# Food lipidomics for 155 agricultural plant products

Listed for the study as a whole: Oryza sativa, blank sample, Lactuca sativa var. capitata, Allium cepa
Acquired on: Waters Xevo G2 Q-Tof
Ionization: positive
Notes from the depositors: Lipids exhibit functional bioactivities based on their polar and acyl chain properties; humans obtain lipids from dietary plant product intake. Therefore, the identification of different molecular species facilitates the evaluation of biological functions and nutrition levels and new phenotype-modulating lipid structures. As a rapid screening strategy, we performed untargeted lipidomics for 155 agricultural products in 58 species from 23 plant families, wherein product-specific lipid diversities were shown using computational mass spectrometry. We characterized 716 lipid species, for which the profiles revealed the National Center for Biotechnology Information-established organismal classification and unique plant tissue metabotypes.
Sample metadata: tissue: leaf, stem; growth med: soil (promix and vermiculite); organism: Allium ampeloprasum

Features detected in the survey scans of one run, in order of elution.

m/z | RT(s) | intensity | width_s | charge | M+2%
1130.3132 | 729 | 5.2e2 | 3 | - | -
392.2925 | 729 | 4.3e2 | 2 | - | -
714.5142 | 729 | 4.3e2 | 2 | - | -
188.9578 | 730 | 9.8e2 | 3 | - | -
129.1035 | 731 | 3.9e2 | 2 | - | -
190.9526 | 731 | 9.7e2 | 2 | - | -
758.5602 | 731 | 4.6e2 | 4 | - | -
427.3687 | 731 | 3.5e2 | 2 | - | -
894.5446 | 731 | 3.4e2 | 2 | - | -
207.1624 | 732 | 3.9e2 | 5 | - | -
241.2035 | 732 | 6.6e2 | 3 | - | -
139.1235 | 733 | 3.0e2 | 4 | - | -
776.8411 | 733 | 2.9e2 | 2 | - | -
893.5271 | 735 | 5.3e2 | 1 | - | -
716.5276 | 735 | 4.2e2 | 2 | - | -
207.1575 | 736 | 3.4e2 | 2 | - | -
171.1494 | 736 | 4.7e2 | 2 | - | -
153.1299 | 736 | 3.9e2 | 2 | - | -
714.5020 | 736 | 5.5e2 | 3 | - | -
167.0359 | 736 | 4.4e2 | 2 | - | -
536.4405 | 737 | 5.9e2 | 1 | - | -
241.2045 | 737 | 5.2e2 | 6 | - | -
419.3095 | 737 | 2.8e2 | 1 | - | -
872.5744 | 737 | 5.1e2 | 11 | - | -
167.0318 | 737 | 4.8e2 | 2 | - | -
688.4848 | 737 | 3.5e2 | 4 | - | -
279.1584 | 738 | 5.0e2 | 7 | - | -
209.0858 | 738 | 3.0e2 | 3 | - | -
1130.7946 | 738 | 2.7e2 | 3 | 1 | -
782.5701 | 738 | 3.8e2 | 2 | - | -
139.0409 | 739 | 4.5e2 | 1 | - | -
1130.3192 | 739 | 2.8e2 | 1 | - | -
188.9587 | 739 | 8.3e2 | 13 | - | -
149.9318 | 740 | 9.7e2 | 16 | - | -
207.1597 | 740 | 3.2e2 | 4 | - | -
392.2889 | 740 | 5.8e2 | 6 | - | -
892.5368 | 740 | 3.7e2 | 2 | - | -
129.1065 | 740 | 3.0e2 | 2 | - | -
695.4555 | 740 | 3.0e2 | 3 | - | -
758.5753 | 741 | 3.3e2 | 3 | - | -
199.1761 | 741 | 2.9e2 | 3 | - | -
111.0934 | 741 | 3.6e2 | 2 | - | -
171.1354 | 741 | 4.9e2 | 2 | - | -
714.5088 | 741 | 4.8e2 | 6 | - | -
871.5786 | 742 | 6.1e2 | 5 | - | -
139.0463 | 742 | 3.7e2 | 2 | - | -
691.5154 | 742 | 4.9e2 | 2 | - | -
392.2802 | 742 | 5.1e2 | 2 | - | -
171.1397 | 742 | 3.1e2 | 2 | - | -
871.5664 | 743 | 1.0e3 | 3 | - | -
279.1595 | 743 | 5.0e2 | 3 | - | -
139.1238 | 743 | 2.7e2 | 2 | - | -
893.5457 | 743 | 3.5e2 | 2 | - | -
171.1547 | 744 | 2.7e2 | 6 | - | -
118.0837 | 745 | 2.8e2 | 2 | - | -
226.1855 | 745 | 2.7e2 | 3 | - | -
129.1042 | 745 | 6.6e2 | 1 | - | -
338.3427 | 745 | 4.3e2 | 2 | - | -
199.1724 | 745 | 2.7e2 | 2 | - | -
392.2830 | 746 | 3.8e2 | 3 | - | -
872.5851 | 746 | 3.3e2 | 3 | - | -
129.0964 | 747 | 3.5e2 | 2 | - | -
536.4263 | 747 | 3.4e2 | 1 | - | -
170.1299 | 747 | 1.1e3 | 5 | 1 | -
392.2740 | 747 | 2.9e2 | 2 | - | -
209.0862 | 747 | 5.2e2 | 2 | - | -
872.5514 | 747 | 3.6e2 | 3 | - | -
695.4707 | 747 | 3.0e2 | 2 | - | -
205.0803 | 747 | 2.9e2 | 2 | - | -
690.4966 | 748 | 6.0e2 | 4 | - | -
190.9614 | 748 | 5.4e2 | 3 | - | -
893.5260 | 748 | 3.3e2 | 1 | - | -
871.5859 | 748 | 3.3e2 | 2 | - | -
149.9313 | 748 | 8.3e2 | 3 | - | -
190.9537 | 748 | 7.9e2 | 2 | - | -
536.4401 | 748 | 3.6e2 | 2 | - | -
695.4513 | 748 | 2.8e2 | 2 | - | -
782.5730 | 748 | 2.7e2 | 2 | - | -
167.0357 | 749 | 5.1e2 | 3 | - | -
758.5810 | 749 | 4.3e2 | 2 | - | -
207.1627 | 749 | 3.5e2 | 2 | - | -
338.3502 | 749 | 3.9e2 | 2 | - | -
758.5522 | 749 | 3.3e2 | 2 | - | -
392.2910 | 750 | 5.8e2 | 2 | - | -
892.5165 | 750 | 2.7e2 | 3 | - | -
188.9578 | 750 | 8.4e2 | 3 | - | -
241.2034 | 750 | 5.9e2 | 5 | - | -
714.5183 | 750 | 3.6e2 | 3 | - | -
114.0954 | 751 | 3.0e2 | 2 | - | -
170.1331 | 751 | 1.1e3 | 2 | - | -
118.0876 | 751 | 3.0e2 | 3 | - | -
129.1065 | 751 | 2.8e2 | 1 | - | -
690.5146 | 751 | 5.8e2 | 3 | - | -
758.5711 | 752 | 2.7e2 | 2 | - | -
872.5711 | 752 | 3.8e2 | 1 | - | -
872.5866 | 752 | 4.5e2 | 2 | - | -
171.1537 | 752 | 3.2e2 | 2 | - | -
190.9568 | 753 | 5.1e2 | 2 | - | -
575.4983 | 753 | 3.4e2 | 2 | - | -
715.5179 | 753 | 3.0e2 | 2 | - | -
782.5600 | 753 | 5.0e2 | 2 | - | -
279.1608 | 753 | 3.1e2 | 8 | - | -
149.0230 | 754 | 8.9e2 | 6 | - | -
171.1429 | 754 | 4.6e2 | 2 | - | -
190.9603 | 754 | 7.5e2 | 2 | - | -
183.1006 | 754 | 2.8e2 | 3 | - | -
170.1289 | 754 | 1.3e3 | 18 | - | -
871.5603 | 754 | 5.5e2 | 1 | - | -
758.5553 | 754 | 3.4e2 | 4 | - | -
712.4851 | 755 | 2.7e2 | 2 | - | -
714.5070 | 756 | 3.8e2 | 2 | - | -
690.5134 | 756 | 5.9e2 | 3 | 1 | -
392.2917 | 757 | 5.7e2 | 2 | - | -
171.1500 | 757 | 3.1e2 | 4 | - | -
575.5037 | 757 | 6.0e2 | 2 | - | -
279.1551 | 757 | 3.1e2 | 2 | - | -
716.5054 | 757 | 4.1e2 | 3 | - | -
714.5146 | 757 | 3.8e2 | 2 | - | -
169.1338 | 758 | 3.0e2 | 2 | - | -
391.2874 | 758 | 1.0e3 | 1 | - | -
188.9579 | 758 | 8.9e2 | 11 | - | -
129.1041 | 758 | 3.9e2 | 5 | - | -
871.5805 | 758 | 2.7e2 | 2 | - | -
147.9310 | 758 | 9.0e2 | 9 | - | -
758.5734 | 758 | 3.1e2 | 2 | - | -
575.4976 | 760 | 3.0e2 | 4 | - | -
171.1488 | 760 | 5.0e2 | 2 | - | -
118.0872 | 760 | 4.4e2 | 6 | - | -
688.4956 | 761 | 4.7e2 | 3 | - | -
697.4760 | 761 | 3.8e2 | 4 | - | -
712.4852 | 761 | 3.6e2 | 2 | - | -
391.2847 | 761 | 8.6e2 | 3 | - | -
689.4859 | 761 | 2.7e2 | 2 | - | -
691.5101 | 761 | 3.3e2 | 2 | - | -
714.5038 | 762 | 7.1e2 | 5 | - | -
190.9563 | 762 | 8.4e2 | 4 | - | -
413.2583 | 762 | 2.8e2 | 2 | - | -
241.2020 | 762 | 5.0e2 | 2 | - | -
111.0922 | 762 | 4.2e2 | 2 | - | -
149.0266 | 763 | 4.3e2 | 2 | - | -
576.4991 | 763 | 3.0e2 | 1 | - | -
691.5071 | 764 | 3.5e2 | 2 | - | -
719.4672 | 764 | 3.4e2 | 1 | - | -
575.5003 | 764 | 4.6e2 | 2 | - | -
695.4603 | 764 | 2.9e2 | 5 | - | -
690.5090 | 764 | 1.1e3 | 5 | - | -
279.1594 | 765 | 4.2e2 | 2 | - | -
715.5182 | 765 | 4.1e2 | 3 | - | -
693.4572 | 765 | 3.6e2 | 1 | - | -
688.4964 | 765 | 5.4e2 | 1 | - | -
391.2838 | 766 | 8.1e2 | 1 | 1 | -
188.9565 | 766 | 6.9e2 | 4 | - | -
719.4514 | 766 | 3.3e2 | 2 | - | -
147.9313 | 766 | 1.1e3 | 14 | - | -
234.0567 | 766 | 4.5e2 | 2 | - | -
712.4885 | 766 | 3.7e2 | 3 | - | -
199.1727 | 766 | 2.9e2 | 2 | - | -
129.1046 | 766 | 2.9e2 | 3 | - | -
118.0874 | 767 | 5.6e2 | 5 | - | -
241.2054 | 767 | 3.6e2 | 4 | - | -
714.5077 | 767 | 1.1e3 | 3 | - | -
691.5209 | 767 | 4.5e2 | 2 | - | -
695.4738 | 767 | 3.0e2 | 2 | - | -
391.2707 | 768 | 3.6e2 | 3 | - | -
129.0999 | 768 | 3.5e2 | 3 | - | -
575.4960 | 768 | 4.1e2 | 1 | - | -
695.4415 | 769 | 3.6e2 | 2 | - | -
171.1463 | 769 | 7.5e2 | 1 | - | -
715.5006 | 770 | 1.0e3 | 1 | - | -
188.9590 | 770 | 1.3e3 | 5 | - | -
696.4656 | 770 | 3.4e2 | 3 | - | -
691.4977 | 770 | 3.4e2 | 2 | - | -
712.4824 | 771 | 6.7e2 | 1 | - | -
691.5170 | 771 | 4.6e2 | 3 | - | -
575.4973 | 771 | 2.8e2 | 1 | - | -
207.1590 | 771 | 3.9e2 | 3 | - | -
149.0186 | 771 | 4.2e2 | 2 | - | -
692.5166 | 772 | 2.7e2 | 1 | - | -
186.0400 | 772 | 5.2e2 | 2 | - | -
200.0677 | 772 | 4.1e2 | 1 | - | -
129.1008 | 772 | 3.2e2 | 2 | - | -
170.1301 | 773 | 9.0e2 | 4 | - | -
716.5292 | 773 | 2.9e2 | 2 | - | -
714.4881 | 773 | 5.1e2 | 2 | - | -
391.2612 | 773 | 2.8e2 | 2 | - | -
673.5018 | 773 | 6.1e2 | 2 | - | -
118.0834 | 773 | 3.8e2 | 4 | - | -
170.1252 | 774 | 3.9e2 | 3 | - | -
118.0871 | 774 | 7.5e2 | 7 | - | -
688.4853 | 774 | 6.1e2 | 4 | 1 | -
170.1339 | 774 | 3.3e2 | 2 | - | -
144.9854 | 774 | 3.0e2 | 1 | - | -
149.9352 | 774 | 8.2e2 | 3 | - | -
673.4699 | 775 | 2.9e2 | 3 | - | -
170.1291 | 775 | 6.5e2 | 4 | - | -
190.9589 | 775 | 8.6e2 | 3 | - | -
688.4966 | 776 | 5.3e2 | 3 | - | -
171.1494 | 776 | 4.3e2 | 2 | - | -
149.9311 | 776 | 1.0e3 | 7 | - | -
792.5629 | 776 | 3.6e2 | 2 | - | -
